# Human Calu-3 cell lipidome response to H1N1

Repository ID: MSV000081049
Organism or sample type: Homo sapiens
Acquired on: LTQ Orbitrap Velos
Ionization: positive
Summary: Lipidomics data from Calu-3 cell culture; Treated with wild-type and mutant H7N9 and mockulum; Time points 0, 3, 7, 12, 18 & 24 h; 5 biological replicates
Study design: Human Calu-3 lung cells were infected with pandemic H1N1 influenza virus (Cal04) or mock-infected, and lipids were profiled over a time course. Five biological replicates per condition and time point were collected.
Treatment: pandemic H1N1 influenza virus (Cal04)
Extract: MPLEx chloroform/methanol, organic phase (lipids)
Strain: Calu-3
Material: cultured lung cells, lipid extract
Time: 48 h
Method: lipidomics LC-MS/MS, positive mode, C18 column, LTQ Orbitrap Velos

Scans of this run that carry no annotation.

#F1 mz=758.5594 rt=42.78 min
184.0232:728 281.0742:159 355.0930:46 367.3817:48 429.1881:58 503.2477:145 504.1886:77 573.5968:159 617.6511:116 699.4828:148 707.5288:43 740.6033:999 741.5529:86

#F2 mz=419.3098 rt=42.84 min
127.0791:261 148.9767:308 275.0636:999 293.1343:217 401.3457:78

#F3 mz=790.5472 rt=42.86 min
184.0663:553 435.2928:472 437.2016:190 461.2969:261 463.3398:361 591.4550:200 605.6386:999 692.6957:129 730.3145:166 731.7911:475 732.5149:126 747.7684:232 772.5284:608 773.5790:590

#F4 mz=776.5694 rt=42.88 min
184.0352:999 591.7419:49 614.6028:46 653.3480:84 758.6531:416 759.6893:122

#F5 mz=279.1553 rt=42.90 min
149.0105:160 167.0842:141 193.1985:52 197.1316:51 205.0362:999 215.1190:64 219.1009:47 221.2445:139 223.1895:61 237.2094:46 243.2256:54 261.2401:556 262.2363:86

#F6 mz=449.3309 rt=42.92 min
325.3546:108 329.2905:211 358.1414:74 384.4261:73 389.1239:245 393.1514:479 403.4638:142 405.3399:129 407.3285:143 429.3070:79 431.3347:999 432.3081:131 433.0711:138 440.3810:233

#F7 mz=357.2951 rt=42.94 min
113.1329:50 115.0515:326 133.0230:118 227.1172:201 245.1119:999 297.1810:83 301.2156:46 339.1758:226 340.1646:78

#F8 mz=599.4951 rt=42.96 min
93.0686:257 95.0843:659 107.0840:203 109.0996:383 119.0838:127 121.0994:331 123.1151:286 133.0992:187 135.1148:238 137.1307:157 147.1146:146 163.1455:128 263.2329:234 599.4932:999

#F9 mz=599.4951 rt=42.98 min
157.0870:131 161.0788:132 163.1034:156 245.2029:247 263.2518:485 319.2757:999 337.2997:218 339.3353:329 525.4991:210 539.3701:241 543.4929:210 581.3049:407 582.3063:246 590.7820:567

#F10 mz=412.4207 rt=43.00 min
218.1567:105 243.1090:194 272.9331:192 297.2859:197 301.1806:504 311.1766:103 328.2107:133 352.1617:363 354.2281:205 356.2619:273 369.0833:144 370.1057:384 394.3482:989 395.4103:999

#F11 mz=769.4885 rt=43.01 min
120.9643:720 184.0703:529 194.9994:118 311.2533:782 313.2688:402 333.2355:94 337.2685:357 339.2841:810 359.2503:92 361.2659:92 431.2101:999 433.2260:255 457.2253:280 459.2411:751

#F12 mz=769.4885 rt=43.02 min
431.1989:999 433.2884:238 457.2214:508 459.2179:875 710.5162:110 751.6199:203

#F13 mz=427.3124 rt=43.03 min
101.0584:164 111.0425:437 129.0528:304 143.0446:88 147.0630:38 269.2054:45 307.2556:67 427.3121:999

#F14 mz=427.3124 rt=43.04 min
128.9581:158 269.1617:999 287.2128:306 307.2618:218 409.4156:97 410.2776:52

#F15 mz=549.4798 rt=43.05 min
93.0686:180 95.0843:999 96.0876:216 97.0999:333 107.0840:162 109.0996:541 121.0994:337 123.1151:224 135.1147:360 149.1297:146 376.3887:205 377.3915:148 378.3951:590 396.4046:241

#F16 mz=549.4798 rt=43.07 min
237.1726:103 238.2804:42 396.4435:91 492.2489:42 507.3214:135 532.4161:999 533.3555:223 541.6318:69

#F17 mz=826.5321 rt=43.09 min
184.0437:263 606.5947:301 619.7263:191 641.6241:370 685.5413:140 739.4556:437 741.6594:248 767.6216:999 768.6935:156 769.8240:140 782.7073:146 790.4911:130 808.6860:991 809.5692:192

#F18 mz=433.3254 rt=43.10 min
98.9828:999 149.0210:587 208.9503:103 210.9467:117

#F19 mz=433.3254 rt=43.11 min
85.0913:173 99.0672:91 127.0975:506 141.0580:584 148.9751:60 208.9565:61 210.9580:46 275.0683:812 289.0507:999 293.1624:154 307.1070:221 318.9465:83 320.8724:616 322.9281:451

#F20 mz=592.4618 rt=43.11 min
104.1056:999 184.0705:173 592.4608:392

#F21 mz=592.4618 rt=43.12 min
183.9891:270 391.3503:99 447.1912:124 494.4823:76 515.3484:150 531.3420:870 532.3411:384 533.4642:207 557.2680:126 559.3659:92 573.7158:158 574.4774:999 575.3786:543 583.8280:189

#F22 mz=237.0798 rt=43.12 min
116.9663:810 134.9766:103 195.0330:999 237.0796:70

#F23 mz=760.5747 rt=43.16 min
184.0016:999 496.3327:71 504.3154:58 505.0921:46 522.4311:54 575.5989:51 619.6650:174 663.5884:58 742.6296:817 743.8038:63

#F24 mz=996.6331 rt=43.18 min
492.5953:167 510.5563:69 816.6499:193 834.3837:71 835.0074:47 853.5497:54 856.5985:96 909.5364:44 911.6019:82 978.6836:999 979.7864:41

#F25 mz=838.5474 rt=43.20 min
207.9661:191 398.1780:162 620.4048:463 631.6284:345 651.9988:170 653.6635:352 735.5681:289 753.6129:185 778.6509:285 779.7148:462 780.7438:161 782.4855:235 820.6803:303 838.5466:999

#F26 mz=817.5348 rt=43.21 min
123.1585:41 136.1098:160 180.1721:108 184.0703:999 185.0739:87 194.9994:197 198.9707:103 219.1704:105 381.2072:121 505.2226:48 599.3713:342

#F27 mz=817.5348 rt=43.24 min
180.2105:84 381.2500:151 455.3294:121 487.4049:94 599.4875:999 645.5377:230 688.5149:150 705.4609:83 732.4834:100 761.3693:203 772.5914:104 785.6326:387 799.5082:142 800.6415:112

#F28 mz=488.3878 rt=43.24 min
109.0997:102 127.1099:329 327.2483:999

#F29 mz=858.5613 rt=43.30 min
184.0926:205 314.0033:162 598.7557:172 673.6658:999 724.9580:228 735.5995:207 771.7384:609 785.1750:225 798.4408:267 799.5997:400 822.6345:172 838.5092:184 840.6387:416 841.6281:702

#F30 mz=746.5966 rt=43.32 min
184.0038:999 364.2031:219 383.2041:113 561.5728:43 563.5966:42 605.5952:142 687.5226:49 702.2220:44 728.5157:183 729.4673:84

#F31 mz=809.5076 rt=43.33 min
106.9882:43 146.9796:152 184.0703:999 185.0741:93 210.9744:57 319.1879:54 372.1462:274 373.1514:126 390.7952:41 590.3085:146 591.3149:524 626.5186:95

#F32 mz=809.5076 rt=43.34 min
319.2065:91 372.1348:233 373.4088:77 453.1597:158 469.4881:90 590.3500:420 591.3485:999 637.6715:96 724.7031:163 750.5879:766 755.1091:159 766.6393:135 791.6530:163 800.4025:118

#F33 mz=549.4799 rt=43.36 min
95.0842:417 97.0998:202 109.0996:289 111.1152:105 121.0994:228 123.1150:184 135.1148:207 137.1303:129 149.1301:83 237.2176:176 239.2328:112 377.3914:183 395.4012:86 549.4789:999

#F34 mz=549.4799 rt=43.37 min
123.1095:50 219.1118:82 237.1613:397 239.1449:232 265.2527:94 293.1750:74 394.4629:59 395.4299:331 475.5692:86 489.2747:59 493.3824:131 531.4822:999 532.4286:99 541.0043:59

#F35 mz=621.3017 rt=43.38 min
147.1146:33 159.0779:38 215.1396:103 223.0482:115 243.1706:37 271.2014:197 279.1102:159 335.1724:131 377.0854:44 433.1477:253 453.1161:118 509.1772:287 565.2386:39 621.3005:999

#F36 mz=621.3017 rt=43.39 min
241.2603:71 271.1907:122 279.1006:66 335.1907:184 433.1549:178 453.1334:49 509.1899:352 565.2788:999

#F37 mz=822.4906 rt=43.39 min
164.0041:86 219.1709:180 241.1525:40 282.1421:44 325.1475:93 368.1529:310 370.1685:40 382.1679:63 386.1628:193 586.3158:405 601.3387:57 604.3265:155 766.4285:69 822.4901:999

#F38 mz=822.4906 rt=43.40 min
325.0821:69 368.0981:248 382.1154:98 386.1192:173 586.3319:999 604.3143:467 766.4215:318 822.4884:240

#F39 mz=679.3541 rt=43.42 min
350.3780:87 361.0435:66 427.3774:95 530.3428:123 537.5413:107 561.3055:125 589.3543:67 593.9801:71 594.7119:135 600.5872:79 635.2227:99 660.5359:327 661.5453:407 662.5914:999

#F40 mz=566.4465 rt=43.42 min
104.1055:999 124.9979:81 184.0703:348 566.4454:101

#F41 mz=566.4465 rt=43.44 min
219.1801:127 220.1062:150 260.1981:125 261.2014:135 346.1596:596 347.2447:997 348.2635:999 505.3911:134 507.1906:250 508.4612:153 509.3250:142 510.2622:445 548.5341:544 549.5654:465

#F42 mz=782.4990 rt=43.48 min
146.9795:49 184.0703:204 219.1708:999 260.1605:455 303.1659:223 346.1707:345 599.4908:45

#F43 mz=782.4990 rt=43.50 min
184.0714:45 260.0848:289 303.1202:66 346.1427:373 564.3474:999 723.5499:250 764.6388:63

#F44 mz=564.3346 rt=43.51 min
219.1710:999 260.1607:309 346.1711:284

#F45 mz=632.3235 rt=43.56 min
163.0682:454 464.2482:224 510.8148:183 527.4431:535 545.3662:524 562.2769:999 571.3514:463 572.4553:241 573.4323:215 574.3206:292 575.2811:205 576.4119:548 578.3436:184 614.4208:601

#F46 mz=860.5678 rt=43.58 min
95.8607:43 106.8658:59 112.1457:47 130.1634:41 149.9266:43 184.0703:999 185.0735:158 207.9955:86 338.6805:53 435.2440:51 469.5021:42 512.7899:43 601.0038:47 773.4898:148

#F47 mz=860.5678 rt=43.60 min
503.2192:255 521.3041:229 600.4313:378 675.6589:999 723.6246:166 741.5580:223 762.7153:177 773.6748:873 774.4657:216 775.4962:189 801.6929:176 804.4990:167 842.4457:750 843.4398:482

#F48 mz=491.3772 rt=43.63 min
195.0875:119 378.1099:108 392.3187:122 397.2022:175 407.0370:125 410.0274:107 430.7970:261 433.6924:186 445.2857:125 449.3950:107 455.3159:181 456.5277:108 473.4240:999 474.2404:437

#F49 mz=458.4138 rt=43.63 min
156.1358:189 174.1461:999 325.3053:574 440.4031:57 458.4132:960

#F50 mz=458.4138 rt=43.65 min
156.1209:51 174.1032:480 325.3121:999 326.2141:50 440.4036:137 441.3994:66

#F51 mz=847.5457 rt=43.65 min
97.0636:65 127.0304:49 157.1191:51 163.1095:58 184.0703:371 185.0750:62 205.1550:209 219.1707:999 246.8351:55 477.5172:59 527.8563:48 552.3287:127 715.1930:49 801.4989:58

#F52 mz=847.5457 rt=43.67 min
219.1810:163 298.9538:212 468.2946:159 552.3717:969 580.5431:314 662.7918:120 664.6932:157 723.8837:175 762.6943:100 769.9172:111 770.6522:999 787.6539:156 788.4777:176 829.6801:115

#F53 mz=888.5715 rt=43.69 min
606.3763:180 695.5511:121 703.5389:142 756.6300:150 768.5385:135 801.5967:999 802.8461:119 814.5322:205 825.4219:179 830.6089:442 832.5410:474 870.5946:492 871.5087:188 879.6302:117

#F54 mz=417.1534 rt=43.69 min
117.0083:25 147.0183:43 147.1146:183 161.1301:22 165.0285:50 189.1607:25 210.9883:19 215.1396:41 223.0481:51 228.9988:241 279.1102:45 305.0292:54 361.0909:121 417.1527:999

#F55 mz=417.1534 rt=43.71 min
147.0133:42 159.1209:58 215.0846:172 223.0414:143 228.9189:110 271.2384:92 279.0870:529 305.0649:263 335.1715:699 361.0636:999 399.3054:127

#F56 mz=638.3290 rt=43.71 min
184.0702:199 185.0737:62 311.2912:49 337.0183:66 393.0803:130 394.0815:93 525.1710:110 526.1747:369 581.2314:182 582.2368:999

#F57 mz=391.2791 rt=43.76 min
71.0867:73 113.1096:324 148.9638:955 167.0106:219 251.0847:42 261.0880:315 279.1229:999 373.3698:55

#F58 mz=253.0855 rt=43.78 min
95.0843:74 98.9833:70 108.9250:770 109.0997:92 116.9664:593 126.9354:134 132.9609:232 150.9532:161 168.9814:999 193.0001:134 195.0328:511 196.1674:72 229.9201:373 239.9170:105

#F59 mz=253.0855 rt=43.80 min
59.0728:282 169.1186:56 175.0700:45 176.9494:66 192.9765:238 195.0024:999 197.1508:53 207.1825:44 210.9864:447 217.2425:82 235.1398:452

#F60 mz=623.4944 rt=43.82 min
91.0530:835 93.0686:550 95.0842:999 105.0685:576 107.0841:359 109.0995:543 117.0681:512 119.0838:600 131.0837:756 145.0988:334 184.0709:308 434.1514:305 435.1536:351 455.1903:595
